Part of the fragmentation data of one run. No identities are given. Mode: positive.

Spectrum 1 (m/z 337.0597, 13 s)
80.9451 [20]
90.9767 [13]
132.0054 [14]
138.0540 [10]
146.0183 [12]
168.9568 [15]
175.0471 [23]
191.0780 [12]
199.9921 [10]
203.0777 [51]
204.0227 [100]
204.0574 [10]
210.8906 [11]
218.0644 [12]
218.9177 [10]
220.9342 [12]
231.0559 [12]
231.8966 [14]
233.0014 [12]
233.0511 [29]
234.9493 [12]
235.0593 [13]
244.8718 [13]
247.0538 [57]
248.0535 [12]
250.2177 [13]
268.8611 [13]
277.0306 [16]
278.8916 [24]
278.9601 [11]
279.0563 [76]
280.0650 [17]
283.0703 [20]
308.9769 [13]
318.7505 [15]
337.0592 [1000]

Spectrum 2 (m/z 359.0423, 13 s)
98.9093 [9]
112.9003 [10]
147.9187 [7]
164.9272 [8]
175.0438 [13]
178.0071 [6]
178.0593 [7]
186.9700 [8]
189.0649 [15]
197.9757 [9]
198.9584 [8]
199.9876 [31]
204.0234 [15]
205.0212 [8]
214.9987 [7]
226.0018 [14]
231.8096 [8]
234.8306 [12]
255.0326 [31]
257.0478 [26]
258.9987 [7]
269.0478 [187]
270.0500 [27]
287.0547 [22]
290.0521 [6]
297.0436 [8]
297.9942 [9]
299.0165 [14]
301.0381 [65]
302.0452 [14]
313.0334 [15]
315.0544 [38]
323.0261 [7]
332.9199 [8]
341.0344 [11]
359.0430 [1000]

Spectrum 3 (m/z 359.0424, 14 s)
83.9627 [6]
96.9178 [14]
120.9943 [11]
132.0016 [12]
134.0184 [13]
136.0370 [9]
146.0153 [10]
160.0323 [8]
166.8449 [10]
176.0414 [7]
178.0053 [16]
189.0538 [8]
199.9906 [91]
204.0222 [37]
216.9314 [6]
226.0033 [18]
234.8849 [8]
235.0541 [8]
237.0337 [8]
242.0244 [8]
243.0287 [11]
255.0332 [62]
257.0443 [13]
269.0463 [192]
270.0472 [29]
271.0548 [9]
287.0561 [31]
300.9375 [11]
301.0382 [56]
301.1447 [7]
315.0470 [32]
323.0099 [12]
328.9391 [7]
341.0329 [10]
345.2808 [8]
359.0418 [1000]

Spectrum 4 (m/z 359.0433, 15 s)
80.9462 [11]
82.9417 [6]
120.1152 [5]
132.0007 [5]
146.0203 [12]
177.9613 [7]
180.8995 [5]
191.0442 [12]
199.9915 [25]
200.9841 [7]
204.0219 [35]
224.9987 [5]
226.0072 [12]
228.0247 [8]
240.9672 [7]
241.0275 [8]
251.8185 [5]
253.0494 [8]
255.0333 [33]
257.0464 [5]
269.0487 [163]
269.9823 [6]
270.0536 [15]
287.0565 [15]
301.0351 [26]
315.0541 [38]
316.0670 [8]
341.0260 [10]
359.0435 [1000]

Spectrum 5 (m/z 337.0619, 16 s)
132.0018 [19]
138.0518 [11]
146.0180 [19]
174.0123 [6]
175.0446 [12]
178.0072 [25]
182.0444 [12]
189.0626 [8]
203.0770 [49]
204.0254 [120]
205.0262 [7]
217.0582 [16]
221.0846 [17]
233.0546 [40]
235.0670 [8]
247.0664 [25]
261.0428 [10]
279.0558 [79]
280.0594 [11]
291.0475 [5]
293.0706 [16]
337.0623 [1000]

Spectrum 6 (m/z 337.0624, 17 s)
132.0035 [32]
138.0525 [14]
146.0191 [10]
175.0454 [12]
178.0101 [23]
182.0415 [8]
190.0140 [7]
203.0739 [58]
204.0253 [135]
217.0593 [7]
218.0634 [9]
221.0454 [6]
221.0876 [8]
233.0520 [23]
247.0647 [14]
261.0433 [8]
279.0577 [126]
280.0604 [15]
293.0686 [10]
337.0623 [1000]

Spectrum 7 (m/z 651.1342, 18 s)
203.0549 [27]
204.0207 [12]
257.0774 [13]
269.0486 [49]
270.0460 [16]
287.0602 [11]
301.0384 [21]
315.0807 [1000]
316.0830 [118]
317.0861 [20]
337.0609 [31]
357.0244 [22]
359.0430 [632]
360.0438 [84]
361.0341 [18]
375.0336 [11]
381.0250 [14]
403.0128 [13]
438.9858 [12]
651.1347 [278]

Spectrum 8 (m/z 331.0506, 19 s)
121.0142 [20]
127.9926 [19]
150.0602 [50]
152.0233 [31]
165.0314 [44]
167.0814 [26]
179.0502 [22]
181.0681 [31]
183.0439 [51]
189.0984 [34]
195.0472 [47]
199.0348 [26]
199.0736 [22]
203.0506 [64]
204.0238 [25]
207.0460 [86]
211.0646 [36]
212.0979 [20]
215.0736 [27]
225.0533 [207]
225.0866 [23]
227.0362 [19]
234.0040 [21]
243.0653 [95]
245.0468 [52]
251.0255 [29]
259.9106 [18]
259.9278 [23]
261.0774 [28]
269.0480 [154]
287.0560 [190]
288.1234 [17]
291.0406 [26]
305.0679 [159]
306.0717 [26]
331.0520 [1000]

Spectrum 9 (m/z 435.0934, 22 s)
86.0935 [60]
109.1381 [59]
128.0004 [50]
132.1035 [68]
169.0258 [57]
171.0442 [62]
172.9833 [50]
186.0112 [53]
199.0807 [68]
205.0444 [71]
218.0321 [54]
225.0518 [79]
226.0484 [108]
227.0508 [60]
238.9872 [48]
247.0245 [54]
255.0980 [50]
261.0837 [48]
263.0537 [48]
269.0557 [76]
280.0726 [53]
287.0539 [379]
289.0624 [81]
291.0309 [53]
293.1026 [68]
301.0292 [48]
305.0739 [108]
315.0954 [50]
327.0246 [74]
330.9259 [63]
331.0446 [1000]
332.0470 [107]
337.0631 [166]
339.0572 [50]
349.0578 [187]
403.0175 [71]

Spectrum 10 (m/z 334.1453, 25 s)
138.0507 [151]
144.9316 [138]
146.0193 [195]
149.0262 [403]
154.0458 [176]
154.0823 [264]
169.0969 [195]
175.0457 [138]
203.0169 [138]
203.0496 [535]
204.0250 [440]
204.0598 [195]
207.1039 [107]
214.0528 [1000]
221.0681 [176]
223.0576 [145]
225.0220 [151]
235.0641 [120]
246.9888 [189]
247.0234 [233]
247.0652 [710]
249.0819 [107]
261.0472 [251]
279.0593 [610]
288.0614 [189]
291.1632 [126]
314.0897 [277]
332.0553 [195]

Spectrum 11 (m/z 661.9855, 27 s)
156.0761 [82]
192.0737 [74]
203.0537 [232]
225.9289 [124]
297.0166 [74]
315.0799 [268]
316.0754 [132]
316.1317 [129]
317.8810 [65]
320.9475 [71]
337.0632 [282]
357.0392 [100]
372.0709 [138]
375.0125 [162]
381.0238 [68]
409.0078 [88]
422.0481 [68]
440.9917 [79]
451.9950 [68]
454.0339 [88]
482.9532 [194]
496.0780 [103]
512.0618 [100]
521.7353 [74]
533.0731 [79]
534.1204 [82]
539.9341 [88]
549.9438 [65]
588.8064 [68]
622.0277 [153]
626.1633 [76]
632.8705 [82]
640.5457 [79]
640.9333 [106]
659.9406 [209]
659.9867 [1000]

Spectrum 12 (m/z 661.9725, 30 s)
80.9454 [69]
149.0158 [101]
196.0327 [97]
214.9538 [148]
219.0285 [76]
247.0690 [91]
247.9303 [97]
312.8917 [66]
315.0741 [248]
317.0871 [101]
317.1175 [85]
331.0391 [82]
337.0516 [138]
338.0686 [123]
353.8882 [97]
354.0387 [123]
360.9324 [82]
361.0196 [123]
367.0930 [69]
375.0153 [201]
400.8493 [97]
405.0527 [113]
411.9975 [97]
415.9674 [94]
442.0366 [88]
447.1126 [104]
450.8622 [101]
478.9384 [126]
480.0597 [91]
503.0757 [69]
525.4678 [110]
544.1080 [116]
622.0287 [107]
657.1477 [94]
658.2477 [85]
659.9877 [1000]

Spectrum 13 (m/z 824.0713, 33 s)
199.0878 [44]
203.0523 [313]
315.0667 [51]
315.0965 [44]
337.0588 [58]
350.0840 [35]
353.0211 [76]
354.0393 [54]
372.0628 [103]
426.2120 [43]
494.9749 [41]
528.0471 [38]
537.0281 [54]
547.7831 [39]
561.0202 [57]
574.9219 [43]
608.0844 [49]
611.0908 [33]
620.4778 [66]
623.9888 [52]
625.0679 [63]
640.8765 [33]
644.0069 [1000]
645.0155 [70]
646.0038 [49]
646.9695 [73]
647.0343 [35]
667.0831 [51]
683.8857 [51]
690.3561 [81]
694.5524 [47]
702.9440 [33]
706.1044 [33]
733.0813 [85]
755.0093 [51]
762.8774 [36]

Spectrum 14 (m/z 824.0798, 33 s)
156.0754 [54]
177.0234 [53]
203.0200 [50]
203.0549 [366]
204.0624 [137]
205.0684 [39]
275.9737 [71]
315.0804 [258]
317.1389 [33]
379.6595 [35]
426.9911 [38]
434.0006 [32]
451.0210 [30]
506.0959 [32]
511.8802 [59]
568.0266 [42]
576.9619 [39]
644.0128 [1000]
645.0214 [276]
645.1177 [45]
646.0504 [78]
652.1407 [35]
661.0924 [33]
661.4854 [42]
661.5386 [54]
675.1171 [53]
685.7509 [33]
687.0557 [29]
714.0533 [35]
720.9850 [59]
786.9073 [24]
807.0110 [33]

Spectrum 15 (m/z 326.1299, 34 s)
141.0165 [92]
147.0498 [311]
152.0295 [78]
152.0701 [1000]
164.9257 [78]
172.0216 [112]
219.0218 [53]
222.9967 [129]
250.0378 [56]
290.1180 [98]

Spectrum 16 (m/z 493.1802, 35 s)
120.0790 [414]
152.0712 [165]
154.8214 [49]
166.0869 [1000]
166.1331 [63]
167.0892 [81]
181.0566 [43]
197.1011 [78]
276.8217 [60]
287.0539 [43]
294.8735 [40]
309.9558 [45]
313.0711 [78]
315.0673 [85]
331.0476 [69]
339.9670 [33]
353.0759 [51]
357.7339 [49]
359.0443 [51]
360.9986 [52]
375.0163 [65]
394.1369 [38]
402.9285 [34]
428.1733 [42]
468.9874 [49]
490.2340 [40]

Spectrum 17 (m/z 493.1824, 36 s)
120.0602 [50]
120.0804 [375]
121.0840 [43]
152.0757 [122]
166.0854 [1000]
167.0889 [185]
269.0135 [50]
269.0474 [33]
287.0543 [89]
305.0600 [61]
313.0703 [89]
314.0374 [50]
331.0473 [152]
374.9902 [60]
397.0994 [43]
433.8838 [50]
448.0100 [51]
455.9930 [36]
456.9641 [40]

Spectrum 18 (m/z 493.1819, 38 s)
120.0795 [199]
131.0513 [18]
149.0584 [45]
152.0732 [108]
153.0696 [30]
165.8312 [21]
165.9112 [13]
166.0857 [1000]
167.0889 [124]
186.0694 [21]
210.0511 [26]
269.0517 [20]
279.0990 [27]
330.0202 [16]
331.0514 [42]
336.8624 [13]
369.9980 [18]
384.0698 [14]
431.0447 [23]
449.0473 [16]
457.0354 [17]
491.1124 [15]

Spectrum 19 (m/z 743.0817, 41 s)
122.0556 [96]
178.0080 [112]
256.0663 [66]
279.9623 [101]
346.8876 [68]
353.0259 [107]
372.0573 [44]
391.0961 [58]
415.1557 [82]
476.0667 [90]
486.1152 [126]
486.8216 [47]
495.5450 [151]
500.9585 [58]
515.0125 [55]
531.0426 [82]
575.0986 [88]
578.0418 [82]
593.6863 [90]
643.9152 [52]
644.0094 [1000]
644.1043 [52]
645.0151 [534]
645.0984 [55]
665.0583 [82]
677.9713 [60]
695.0062 [71]
704.0604 [79]
706.0020 [104]
739.9713 [63]

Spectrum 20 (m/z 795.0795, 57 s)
174.0549 [134]
175.0709 [25]
522.9077 [16]
562.8945 [25]
594.8190 [17]
624.8372 [17]
624.9338 [17]
629.0248 [19]
634.0215 [22]
636.5446 [12]
644.0118 [1000]
644.4270 [13]
645.0104 [143]
645.2079 [19]
645.6885 [27]
645.9947 [39]
646.0325 [42]
646.9927 [19]
648.5494 [12]
660.7700 [16]
662.0239 [19]
674.0082 [26]
722.3547 [19]
748.9597 [16]
751.0366 [19]
758.0311 [24]

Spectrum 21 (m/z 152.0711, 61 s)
110.0595 [163]
152.0705 [1000]

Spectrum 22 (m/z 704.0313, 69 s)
194.2108 [31]
194.9385 [36]
202.0555 [26]
301.0189 [35]
312.9986 [28]
319.8401 [29]
347.0878 [20]
353.0254 [25]
392.8879 [29]
400.9659 [39]
416.8865 [39]
424.6972 [20]
450.8081 [27]
478.7455 [20]
504.9377 [36]
510.9528 [35]
568.8236 [18]
602.0470 [28]
602.9787 [31]
616.8435 [24]
638.6305 [48]
642.7646 [29]
643.1144 [41]
644.0074 [1000]
645.0176 [122]
645.1845 [22]
646.0126 [42]
660.0913 [40]

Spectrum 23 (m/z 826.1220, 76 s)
115.0542 [25]
147.0600 [19]
170.0556 [16]
175.0314 [18]
188.0679 [83]
189.0750 [27]
203.0546 [18]
205.0691 [23]
205.0977 [273]
206.0988 [24]
207.1149 [31]
208.0929 [18]
227.9297 [16]
396.0945 [15]
470.1098 [14]
477.9799 [14]
539.9586 [18]
558.0497 [17]
563.0526 [20]
589.0965 [14]
620.1636 [14]
621.7645 [25]
622.0294 [1000]
622.1552 [15]
623.0294 [158]
644.0237 [65]
672.0176 [14]
694.1294 [15]
695.9731 [21]
696.6177 [17]
706.9812 [15]
730.0557 [17]
742.4869 [18]
777.4537 [19]
783.9240 [16]
804.9793 [18]

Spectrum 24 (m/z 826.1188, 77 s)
188.0703 [122]
189.0754 [47]
203.0560 [42]
205.0969 [186]
227.9297 [17]
261.0346 [16]
264.9531 [13]
269.9381 [31]
287.9362 [17]
358.9687 [13]
393.9697 [14]
412.9524 [15]
452.1226 [16]
464.0247 [17]
475.9828 [14]
477.9982 [22]
496.5237 [16]
539.9990 [14]
551.9958 [17]
559.0162 [16]
587.0121 [16]
589.9417 [17]
613.1046 [19]
620.5864 [14]
621.6577 [13]
621.8948 [18]
622.0268 [1000]
622.1682 [13]
623.0407 [108]
623.3364 [17]
624.0173 [31]
644.0076 [41]
658.5662 [19]
689.1716 [16]
697.9454 [23]
728.5916 [18]

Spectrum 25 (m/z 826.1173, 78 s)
98.8856 [14]
147.0674 [11]
188.0734 [156]
203.0486 [32]
205.0983 [383]
206.1038 [38]
250.0630 [10]
269.9344 [17]
290.9299 [10]
311.0373 [11]
332.9393 [17]
366.4499 [12]
400.4712 [10]
466.0868 [11]
540.0142 [21]
621.8157 [13]
621.8680 [11]
621.9349 [15]
622.0302 [1000]
623.0252 [150]
624.0389 [44]
644.0117 [38]
645.0216 [15]
693.1103 [13]
696.5258 [11]
707.5462 [10]
732.5267 [11]
811.1286 [10]
816.1395 [12]
819.1909 [13]

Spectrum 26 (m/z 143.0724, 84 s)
84.9579 [1000]
97.9693 [297]
115.0508 [270]
131.9732 [270]
143.0714 [847]

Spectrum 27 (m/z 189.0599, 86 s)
117.0629 [18]
118.0642 [226]
124.1044 [19]
142.0683 [31]
143.0758 [68]
144.0807 [273]
146.0164 [18]
146.0591 [1000]
146.0896 [12]
147.0623 [110]
160.0721 [13]
167.0411 [16]
170.0587 [119]
171.0650 [13]

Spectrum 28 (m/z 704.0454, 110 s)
84.0707 [31]
291.1555 [28]
363.0127 [28]
376.7973 [23]
418.8742 [35]
454.9020 [32]
478.9155 [34]
486.9303 [31]
492.8898 [31]
501.9402 [53]
539.0658 [48]
587.9767 [37]
636.9864 [34]
644.0103 [1000]
644.1887 [21]
645.0135 [224]
648.5450 [44]
662.0087 [40]
664.0601 [27]

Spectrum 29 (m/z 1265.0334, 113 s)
237.0170 [84]
393.0825 [43]
420.9583 [67]
425.1334 [65]
644.0165 [1000]
645.0844 [58]
753.8483 [39]
788.0912 [72]
791.4250 [82]
795.9132 [133]
796.4964 [101]
798.6347 [41]
853.7845 [65]
1004.6933 [41]
1100.8049 [55]
1144.6068 [94]
1163.2853 [55]

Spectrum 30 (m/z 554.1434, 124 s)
139.0737 [50]
150.0571 [88]
152.0668 [121]
164.0168 [86]
166.0708 [62]
167.0944 [155]
182.0825 [81]
184.0911 [40]
196.0403 [174]
197.0412 [79]
214.0527 [1000]
215.0567 [131]
276.0124 [67]
295.1272 [55]
317.7835 [62]
341.1015 [279]
342.1079 [112]
350.9471 [45]
359.0024 [50]
416.9458 [81]
419.0426 [81]
445.7821 [67]
452.8247 [40]
453.0122 [71]
454.9589 [79]
480.0159 [57]
498.9578 [62]
533.9731 [60]

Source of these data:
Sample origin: Homo sapiens
MS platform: maXis
Preparation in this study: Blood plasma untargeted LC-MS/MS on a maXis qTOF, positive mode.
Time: 120 min after dosing
Method: LC-MS/MS positive mode maXis
Clinical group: after antibiotics
Treatment: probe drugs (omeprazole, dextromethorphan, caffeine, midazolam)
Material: blood plasma
Project: INN - Drug Metabolism Blood
Keywords: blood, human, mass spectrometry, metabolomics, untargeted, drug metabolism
